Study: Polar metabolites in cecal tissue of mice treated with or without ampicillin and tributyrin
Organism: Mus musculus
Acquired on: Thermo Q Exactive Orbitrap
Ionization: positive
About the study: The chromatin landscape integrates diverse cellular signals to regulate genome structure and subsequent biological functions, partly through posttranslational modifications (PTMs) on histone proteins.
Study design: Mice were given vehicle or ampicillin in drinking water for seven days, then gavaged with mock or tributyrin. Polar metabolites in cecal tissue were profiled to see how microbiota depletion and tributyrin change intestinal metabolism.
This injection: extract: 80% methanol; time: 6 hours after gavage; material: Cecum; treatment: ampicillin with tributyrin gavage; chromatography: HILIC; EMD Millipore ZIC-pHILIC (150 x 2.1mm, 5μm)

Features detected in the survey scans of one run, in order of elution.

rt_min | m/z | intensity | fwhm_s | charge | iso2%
7.25 | 85.028 | 5.4e5 | 17 | - | -
7.25 | 58.065 | 2.5e5 | 19 | - | -
7.25 | 56.050 | 1.8e5 | 79 | - | -
7.25 | 58.064 | 1.1e5 | 19 | - | -
7.25 | 59.073 | 9.9e4 | 19 | - | -
7.25 | 83.085 | 7.8e4 | 9 | - | -
7.26 | 543.187 | 8.2e4 | 15 | 1 | -
7.26 | 644.314 | 7.8e4 | 17 | 1 | -
7.28 | 100.039 | 4.3e5 | 17 | - | -
7.28 | 172.043 | 1.7e5 | 98 | - | -
7.28 | 71.049 | 1.4e5 | 13 | - | -
7.28 | 351.017 | 1.4e5 | 26 | - | -
7.28 | 117.066 | 1.3e5 | 15 | - | -
7.28 | 357.170 | 1.0e5 | 11 | - | -
7.28 | 57.034 | 8.3e4 | 19 | - | -
7.28 | 85.027 | 7.7e4 | 13 | - | -
7.28 | 73.028 | 6.0e4 | 9 | - | -
7.32 | 122.043 | 1.9e5 | 22 | - | -
7.32 | 235.162 | 8.1e4 | 15 | - | -
7.32 | 463.161 | 6.4e4 | 17 | 1 | -
7.35 | 112.050 | 4.7e5 | 24 | - | -
7.35 | 258.109 | 3.5e5 | 19 | 1 | -
7.35 | 110.060 | 1.4e5 | 22 | - | -
7.35 | 381.163 | 1.3e5 | 11 | - | -
7.35 | 84.056 | 1.1e5 | 9 | - | -
7.35 | 350.117 | 1.0e5 | 15 | - | -
7.35 | 186.076 | 8.1e4 | 9 | - | -
7.35 | 140.047 | 8.1e4 | 22 | - | -
7.35 | 213.052 | 6.1e4 | 15 | - | -
7.38 | 72.978 | 4.6e5 | 8 | - | -
7.38 | 371.167 | 3.6e5 | 13 | 1 | -
7.38 | 368.137 | 2.0e5 | 13 | - | -
7.38 | 152.022 | 9.7e4 | 13 | - | -
7.38 | 155.093 | 9.0e4 | 13 | - | -
7.38 | 114.105 | 8.4e4 | 8 | - | -
7.38 | 116.073 | 7.5e4 | 19 | - | -
7.38 | 460.277 | 2.0e5 | 22 | - | -
7.38 | 669.357 | 9.3e4 | 15 | 1 | 11
7.38 | 611.267 | 6.8e4 | 17 | 1 | -
7.41 | 140.054 | 6.6e5 | 24 | - | -
7.41 | 247.108 | 8.4e4 | 22 | - | -
7.42 | 503.119 | 5.0e5 | 21 | 1 | 7
7.42 | 699.226 | 7.0e4 | 22 | 1 | -
7.44 | 228.123 | 1.2e5 | 17 | - | -
7.44 | 114.026 | 9.9e4 | 19 | - | -
7.44 | 86.071 | 7.0e4 | 15 | - | -
7.47 | 72.979 | 2.7e5 | 7 | - | -
7.47 | 325.154 | 2.6e5 | 19 | - | -
7.47 | 136.048 | 1.2e5 | 15 | - | -
7.47 | 220.108 | 1.0e5 | 22 | - | -
7.47 | 83.085 | 9.1e4 | 9 | - | -
7.47 | 352.198 | 8.4e4 | 17 | - | -
7.47 | 307.144 | 7.0e4 | 17 | - | -
7.47 | 256.166 | 6.8e4 | 30 | - | -
7.47 | 157.097 | 6.3e4 | 15 | - | -
7.47 | 137.071 | 5.9e4 | 9 | - | -
7.50 | 143.082 | 2.9e5 | 24 | - | -
7.50 | 193.088 | 1.2e5 | 15 | - | -
7.50 | 202.107 | 1.2e5 | 19 | - | -
7.50 | 72.081 | 1.0e5 | 74 | - | -
7.50 | 196.064 | 8.9e4 | 21 | - | -
7.50 | 256.077 | 6.6e4 | 15 | - | -
7.50 | 231.124 | 5.7e4 | 45 | - | -
7.51 | 507.114 | 2.2e5 | 17 | 1 | 7
7.51 | 632.172 | 1.7e5 | 11 | 1 | 10
7.51 | 597.287 | 1.6e5 | 17 | - | -
7.51 | 479.217 | 1.1e5 | 19 | - | -
7.51 | 464.283 | 7.2e4 | 17 | - | -
7.53 | 146.118 | 5.6e5 | 22 | - | -
7.53 | 210.115 | 2.4e5 | 13 | - | -
7.53 | 83.085 | 1.7e5 | 7 | - | -
7.53 | 152.047 | 1.1e5 | 19 | - | -
7.53 | 109.101 | 7.9e4 | 19 | - | -
7.53 | 117.066 | 6.7e4 | 11 | - | -
7.53 | 160.133 | 6.1e4 | 15 | - | -
7.57 | 240.142 | 9.5e4 | 26 | - | -
7.57 | 117.138 | 6.7e4 | 13 | - | -
7.57 | 98.096 | 6.3e4 | 7 | - | -
7.57 | 556.282 | 4.8e5 | 11 | 1 | 9
7.57 | 777.391 | 3.2e5 | 11 | 1 | 16
7.57 | 541.095 | 7.8e4 | 22 | 1 | -
7.57 | 557.069 | 6.9e4 | 22 | 1 | -
7.60 | 145.134 | 4.3e5 | 17 | 1 | -
7.60 | 105.066 | 2.9e5 | 19 | - | -
7.60 | 181.053 | 1.7e5 | 19 | - | -
7.60 | 180.102 | 1.1e5 | 22 | - | -
7.60 | 62.060 | 7.3e4 | 20 | - | -
7.60 | 209.118 | 6.1e4 | 17 | - | -
7.60 | 168.066 | 5.8e4 | 24 | - | -
7.60 | 478.222 | 2.5e5 | 15 | - | -
7.60 | 762.204 | 5.8e4 | 18 | 1 | -
7.63 | 55.054 | 2.4e5 | 11 | - | -
7.63 | 55.054 | 1.3e5 | 17 | - | -
7.63 | 415.193 | 9.6e4 | 17 | - | -
7.63 | 211.144 | 8.4e4 | 19 | - | -
7.63 | 400.269 | 8.0e4 | 19 | - | -
7.63 | 168.096 | 6.5e4 | 64 | - | -
7.63 | 460.249 | 1.1e5 | 28 | - | -
7.66 | 267.174 | 4.1e5 | 22 | 1 | -
7.66 | 280.169 | 6.9e4 | 13 | - | -
